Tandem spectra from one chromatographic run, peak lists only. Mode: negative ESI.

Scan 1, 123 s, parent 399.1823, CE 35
strong (>30%): 116.928 399.182
medium (5-30%): 99.925 100.933 115.920 381.172
weak (<5%): 84.938 109.080 253.216 282.054 295.226 335.167 335.269 337.182 339.251 353.287 363.162 395.150

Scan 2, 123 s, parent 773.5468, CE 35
strong (>30%): 473.280
weak (<5%): 299.257 474.283

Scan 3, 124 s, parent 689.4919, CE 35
strong (>30%): 299.257 367.244 621.504
medium (5-30%): 319.224
weak (<5%): 295.225 321.239

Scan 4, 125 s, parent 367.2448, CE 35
strong (>30%): 299.258 367.245
medium (5-30%): 321.241
weak (<5%): 319.224

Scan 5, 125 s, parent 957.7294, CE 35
strong (>30%): 299.257 317.208 621.506 635.483
medium (5-30%): 277.025 279.231 295.226 297.242 301.214 319.225 321.238 335.219 456.663 590.015 617.478 619.489 657.447 807.715

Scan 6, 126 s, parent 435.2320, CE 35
strong (>30%): 112.985 299.258 367.245
weak (<5%): 277.216 319.224 321.240

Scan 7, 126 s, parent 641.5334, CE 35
strong (>30%): 299.258 323.257
medium (5-30%): 319.229 327.216 341.267
weak (<5%): 130.086 171.102 295.226 297.242 300.261 311.221 340.284 341.288 345.226

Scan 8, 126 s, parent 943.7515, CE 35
strong (>30%): 299.258 621.505
medium (5-30%): 319.225 321.240
weak (<5%): 943.752

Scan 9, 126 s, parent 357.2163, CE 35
strong (>30%): 299.258 311.258 357.216
medium (5-30%): 293.211 297.242 311.222
weak (<5%): 77.978 79.878 162.952 201.095 213.160 227.201 293.247 321.241

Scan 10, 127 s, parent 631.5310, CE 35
strong (>30%): 299.258

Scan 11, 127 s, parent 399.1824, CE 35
strong (>30%): 116.928 399.183
medium (5-30%): 99.925 100.933 115.920 282.055 381.172 395.151
weak (<5%): 84.938 297.243 315.142 317.156 331.368 335.166 337.183 353.287 363.162 369.170

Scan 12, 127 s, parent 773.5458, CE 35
strong (>30%): 473.280
medium (5-30%): 299.257
weak (<5%): 367.244

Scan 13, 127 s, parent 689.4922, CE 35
strong (>30%): 299.257 367.244 621.504
weak (<5%): 319.224 321.239

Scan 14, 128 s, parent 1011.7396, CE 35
strong (>30%): 299.257 367.245 621.505
medium (5-30%): 319.224 689.492
weak (<5%): 149.130 225.201 321.238 734.350 1011.735

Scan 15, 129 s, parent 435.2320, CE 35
strong (>30%): 112.985 299.258 367.245
medium (5-30%): 114.055 277.216 319.224 320.258 391.330
weak (<5%): 185.117 281.248 321.240 417.335

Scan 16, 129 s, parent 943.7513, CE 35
strong (>30%): 299.257 621.504
medium (5-30%): 319.225 321.239
weak (<5%): 281.247 943.747

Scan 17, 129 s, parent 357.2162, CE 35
strong (>30%): 297.242 299.258 311.258 357.216
medium (5-30%): 311.222
weak (<5%): 141.934 156.110 178.975 293.210 293.247 321.241

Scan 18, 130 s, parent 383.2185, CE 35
strong (>30%): 300.261
medium (5-30%): 84.009 299.258 338.269
weak (<5%): 104.899 119.068 120.995 249.844 304.273 305.333

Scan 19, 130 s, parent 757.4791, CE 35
strong (>30%): 299.258 300.261 367.245 368.248 426.299 622.509
medium (5-30%): 114.033 141.102 164.071 177.137 240.149 247.313 282.191 319.230 321.239 457.158 562.822 617.034

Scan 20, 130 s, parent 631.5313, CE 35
strong (>30%): 299.258

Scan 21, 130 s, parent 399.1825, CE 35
strong (>30%): 116.928 399.182
medium (5-30%): 99.925 100.933 115.920 381.172
weak (<5%): 84.938 122.098 136.841 156.923 282.055 287.043 335.167 337.182 351.161 353.287 363.163 395.150

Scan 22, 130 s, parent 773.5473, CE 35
strong (>30%): 299.258 473.281
medium (5-30%): 319.228 367.244 392.315 434.309 463.291 591.819 595.382 607.854 621.503 681.881
weak (<5%): 90.902 99.116 101.985 719.436

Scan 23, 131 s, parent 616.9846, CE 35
strong (>30%): 84.990 480.296 570.346
medium (5-30%): 80.938 84.894 131.120 293.211 301.265 304.189 375.238 386.766 394.758 457.924 462.285 481.298 571.348

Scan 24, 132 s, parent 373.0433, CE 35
strong (>30%): 225.006 299.257 326.276 327.280 357.013
medium (5-30%): 78.894 96.122 171.128 208.975 309.243 373.043

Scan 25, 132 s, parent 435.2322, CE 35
strong (>30%): 112.985 299.258 367.245
medium (5-30%): 320.257 417.335
weak (<5%): 114.056 185.117 277.216 279.231 281.248 319.224 321.240 391.330

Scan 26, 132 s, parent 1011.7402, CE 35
strong (>30%): 299.258 367.244 621.505
medium (5-30%): 102.974 104.887 156.077

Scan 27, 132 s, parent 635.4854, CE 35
strong (>30%): 295.226 339.252 635.485
medium (5-30%): 171.101 199.133 211.133 277.216 293.210 297.242 299.258 300.260 305.248 311.221 313.272 321.241 323.257 337.236
weak (<5%): 259.823

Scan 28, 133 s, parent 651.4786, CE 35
strong (>30%): 293.211 299.258 319.229 351.289 594.402 651.480
medium (5-30%): 220.146 221.154 295.227 297.243 300.261 310.680 311.221 321.243 325.273 333.072 339.253 429.312

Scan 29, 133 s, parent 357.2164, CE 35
strong (>30%): 297.242 311.257 357.216
medium (5-30%): 279.232 299.258 311.222
weak (<5%): 78.072 155.107 273.206

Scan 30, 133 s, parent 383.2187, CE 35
strong (>30%): 300.261
medium (5-30%): 72.077 84.009 104.925 108.045 139.947 299.258 336.165 368.719

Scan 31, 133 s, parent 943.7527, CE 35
strong (>30%): 299.257 621.505
medium (5-30%): 104.947 335.865 443.933 479.693 488.923 541.834 636.790 707.133

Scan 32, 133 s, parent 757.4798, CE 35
strong (>30%): 104.923 134.891 139.002 146.866 226.203 252.934 267.222 298.193 299.258 300.262 368.247 396.771 426.298 522.874 626.346

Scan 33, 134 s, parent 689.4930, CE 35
strong (>30%): 299.257 357.300 367.244
medium (5-30%): 83.068 104.085 214.195 297.242 323.258 366.299 447.704 463.288 553.335 584.355 621.505 689.503

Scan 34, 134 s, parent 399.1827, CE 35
strong (>30%): 116.928 253.217 399.183
medium (5-30%): 75.899 76.945 110.888 353.286 381.171

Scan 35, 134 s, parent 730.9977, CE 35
strong (>30%): 134.988
medium (5-30%): 88.121 220.988 429.902 462.288 552.339 594.384 666.997 684.436

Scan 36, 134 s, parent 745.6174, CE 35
strong (>30%): 299.257
medium (5-30%): 297.242 311.221 609.471 631.453
weak (<5%): 112.985 253.215 298.245 365.230 411.380 502.394 677.458

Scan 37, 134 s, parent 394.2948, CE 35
strong (>30%): 295.226 377.304
weak (<5%): 185.117 267.195

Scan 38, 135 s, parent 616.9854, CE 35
strong (>30%): 480.295 570.346
medium (5-30%): 84.990 107.055 133.834 263.818 275.775 293.212 304.190 375.237 414.866 462.285 481.298 524.860 548.397 571.347 579.845

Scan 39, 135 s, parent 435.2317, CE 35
strong (>30%): 299.258 367.245 417.336
medium (5-30%): 112.985 165.040 185.118 279.231 297.242 321.242
weak (<5%): 113.097 152.995 171.102 242.220 277.216 295.226 319.226 391.358

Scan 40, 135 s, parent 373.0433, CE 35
strong (>30%): 62.910 74.005 91.021 104.926 136.953 243.766 327.288 357.012

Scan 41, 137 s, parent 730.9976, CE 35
strong (>30%): 134.988 462.287 552.339 684.437
medium (5-30%): 97.066 124.013 134.965 214.143 345.226 594.386 602.897 675.323

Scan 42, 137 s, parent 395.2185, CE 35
strong (>30%): 295.226 296.230 378.308
medium (5-30%): 143.071 327.290 349.273 377.304
weak (<5%): 104.896 174.955 201.112 283.242 327.232

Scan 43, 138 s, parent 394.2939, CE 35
strong (>30%): 295.226 377.304
weak (<5%): 155.143 185.117 267.195

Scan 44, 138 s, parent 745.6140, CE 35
strong (>30%): 297.242 299.257 311.221 380.315 609.470 631.453 677.463
medium (5-30%): 93.878 104.912 112.985 114.018 119.924 156.036 253.216 343.245 395.867

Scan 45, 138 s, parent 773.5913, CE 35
strong (>30%): 283.241 327.231 463.287
medium (5-30%): 90.075 111.001 147.108 156.910 159.085 171.818 213.796 229.087 291.945 438.245 462.284 527.603 595.383 709.429 727.432

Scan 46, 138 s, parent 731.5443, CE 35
strong (>30%): 134.988 327.234 463.291 553.341 685.438
medium (5-30%): 104.899 108.059 152.964 196.914 220.988 314.860 353.722 432.094 457.856 462.289 595.385 726.575 731.536

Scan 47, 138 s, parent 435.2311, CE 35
strong (>30%): 299.257 321.242 367.245 417.335
medium (5-30%): 112.985 131.071 139.112 152.995 171.102 229.746 253.216 263.237 277.217 279.232 295.227 297.241 367.303 389.286

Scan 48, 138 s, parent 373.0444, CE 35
strong (>30%): 283.242 327.231
medium (5-30%): 229.194 327.289
weak (<5%): 79.946 80.979 104.982 129.104 220.120 260.716 305.678

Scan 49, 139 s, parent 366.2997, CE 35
strong (>30%): 130.087 224.076 254.219 296.097 324.092
medium (5-30%): 65.013 131.071 156.998 183.050 199.045 205.051 251.997 253.215 264.035 268.066 300.261 324.325 351.297

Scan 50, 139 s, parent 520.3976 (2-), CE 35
strong (>30%): 112.985 147.305 147.314 173.409 248.959
medium (5-30%): 147.293 147.324 159.131 193.215 206.146 230.083 256.410 266.380 316.948 359.694 413.936 438.442 593.006

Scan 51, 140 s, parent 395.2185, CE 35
strong (>30%): 295.226 296.230 378.308
medium (5-30%): 130.087 131.090 283.242 327.231 327.289 349.273 377.305 395.219
weak (<5%): 155.144 174.955 185.117 201.112 267.195 268.199 351.345

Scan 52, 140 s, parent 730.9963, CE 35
strong (>30%): 134.988 462.288 552.339 594.384 684.435
medium (5-30%): 104.942 174.942 200.225 220.842 312.310 327.234 380.316 441.847 462.253

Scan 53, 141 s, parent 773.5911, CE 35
strong (>30%): 327.231
medium (5-30%): 277.179 283.241 290.993 347.809 462.284 476.120 595.383 632.088 651.287 709.431 727.437
weak (<5%): 87.041 95.913 99.131 111.939 225.201 261.239

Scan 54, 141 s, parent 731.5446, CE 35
strong (>30%): 327.233 553.340 685.437
medium (5-30%): 90.031 96.960 104.861 116.055 228.765 283.243 360.436 376.309 392.482 462.285 463.290 508.439 562.197 595.386 714.499

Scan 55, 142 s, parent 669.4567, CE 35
strong (>30%): 311.221 623.450 669.450
medium (5-30%): 125.097 161.172 171.102 337.273 422.385

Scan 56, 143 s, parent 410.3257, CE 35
strong (>30%): 295.226 297.242 364.293 410.331
medium (5-30%): 333.384 392.318 393.327

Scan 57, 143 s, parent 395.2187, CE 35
strong (>30%): 130.087 296.230
medium (5-30%): 131.090 295.226 327.231 351.345 377.305 378.308 395.219
weak (<5%): 70.007 90.965 104.964 174.955 349.272 383.066

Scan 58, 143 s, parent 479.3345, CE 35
strong (>30%): 84.008 130.087 199.133 253.216 279.231 281.248 297.243 389.342 394.331 423.938 433.330 479.329
medium (5-30%): 70.882 155.108 339.882 379.972

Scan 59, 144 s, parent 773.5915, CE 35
strong (>30%): 283.241 327.231 463.287 595.385
medium (5-30%): 86.008 100.933 135.836 301.730 319.038 412.791 424.334 432.499 720.256 727.479

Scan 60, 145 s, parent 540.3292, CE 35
strong (>30%): 255.232 480.308
medium (5-30%): 100.933 106.009 115.920 121.885 158.974 389.246

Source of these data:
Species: Homo sapiens
MS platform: Obitrap ID-X Tribrid
Material: tibial bone
Time: 872 days post-mortem
Decomposition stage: Skeletonised
Method: HILIC, negative ESI, metabolomics
Clinical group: deceased body donor
Study: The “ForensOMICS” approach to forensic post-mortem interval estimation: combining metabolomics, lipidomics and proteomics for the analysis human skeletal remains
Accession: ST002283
